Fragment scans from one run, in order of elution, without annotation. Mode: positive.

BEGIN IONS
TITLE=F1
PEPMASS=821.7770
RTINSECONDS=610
578.5222 27
576.5059 69
575.5011 29
550.4898 50
549.4852 23
548.4752 100
547.4703 45
524.4746 68
523.4705 43
522.4595 31
END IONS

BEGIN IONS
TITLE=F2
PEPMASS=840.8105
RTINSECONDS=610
840.8124 100
763.5104 3
586.5872 4
584.5715 8
558.5627 9
548.4767 5
547.4694 3
264.2693 12
262.2543 6
236.2359 5
END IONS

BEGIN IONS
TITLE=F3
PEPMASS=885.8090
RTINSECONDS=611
868.7501 97
867.8284 41
600.5084 61
599.5022 35
598.4866 36
590.5191 81
589.5179 42
588.5027 100
587.5034 49
586.4898 35
END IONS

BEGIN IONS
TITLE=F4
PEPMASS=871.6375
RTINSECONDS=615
855.7480 33
855.7239 16
837.7350 8
601.5216 29
599.4975 84
577.5217 48
576.5112 25
575.4991 100
573.4896 46
339.2931 8
END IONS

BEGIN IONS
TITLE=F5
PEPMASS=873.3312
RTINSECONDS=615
855.7428 31
837.7330 4
601.5174 20
599.5021 77
577.5176 33
575.5025 100
573.4871 35
END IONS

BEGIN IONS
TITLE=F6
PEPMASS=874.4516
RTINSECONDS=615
856.7455 50
602.5192 25
601.5143 25
600.5054 84
599.5020 42
578.5201 40
577.5168 32
576.5058 100
575.4996 62
574.4880 42
END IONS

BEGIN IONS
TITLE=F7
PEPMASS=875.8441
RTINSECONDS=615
858.7529 66
602.5135 77
601.5104 78
600.5051 35
579.5231 38
578.5146 95
577.5104 100
576.5034 78
575.4965 51
574.4898 27
END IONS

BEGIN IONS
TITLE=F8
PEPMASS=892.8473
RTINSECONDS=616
892.8460 100
878.7256 13
874.8459 3
857.7056 2
827.6676 2
612.6078 14
610.5898 2
577.5198 10
264.2685 10
262.2523 4
END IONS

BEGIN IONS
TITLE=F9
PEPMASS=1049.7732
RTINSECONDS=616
904.7386 5
195.0357 100
116.9693 9
END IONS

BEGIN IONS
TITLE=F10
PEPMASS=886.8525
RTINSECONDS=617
869.7576 26
601.5184 76
599.5023 29
589.5176 100
587.5026 75
END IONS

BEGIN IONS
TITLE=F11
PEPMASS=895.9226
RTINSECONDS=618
615.6160 10
601.5142 84
599.5029 32
597.4907 11
589.5161 100
587.5010 71
580.5298 16
579.5297 25
578.5181 13
575.5048 9
END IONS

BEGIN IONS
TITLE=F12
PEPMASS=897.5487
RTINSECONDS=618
895.8161 19
881.7671 52
881.7325 23
624.5034 37
623.4974 32
601.5144 19
599.5021 83
575.4979 31
552.5077 58
551.5046 100
END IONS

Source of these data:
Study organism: Homo sapiens/Rattus norvegicus
Method: QTOF positive mode
Dataset: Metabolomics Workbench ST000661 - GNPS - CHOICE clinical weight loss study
